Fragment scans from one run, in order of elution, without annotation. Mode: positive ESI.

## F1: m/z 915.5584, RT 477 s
147.0439 8
197.9464 1
239.9740 1
441.2610 30
441.3240 2
497.2871 25
655.4606 1
658.8692 1
697.2612 1
915.5586 100

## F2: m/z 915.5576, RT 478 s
97.0174 2
147.0443 11
149.1199 3
215.1133 3
441.2609 50
441.3164 4
497.2863 32
567.6618 3
577.2424 3
915.5574 100

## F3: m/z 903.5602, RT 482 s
503.2437 19
537.2497 37
538.2573 39
564.2322 16
565.2424 45
607.2534 30
624.2519 30
625.2634 100
885.5487 15
903.5584 41

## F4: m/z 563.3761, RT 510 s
177.0882 100
193.1194 12
207.0987 90
223.1299 41
253.1405 63
253.1657 5
283.1504 19
299.1815 5
329.1927 12
369.2225 4

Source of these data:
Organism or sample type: Canistrum seidelianum
Instrument: Orbitrap Fusion
Run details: setting: botanical garden, adult live plants; material: flower
Title: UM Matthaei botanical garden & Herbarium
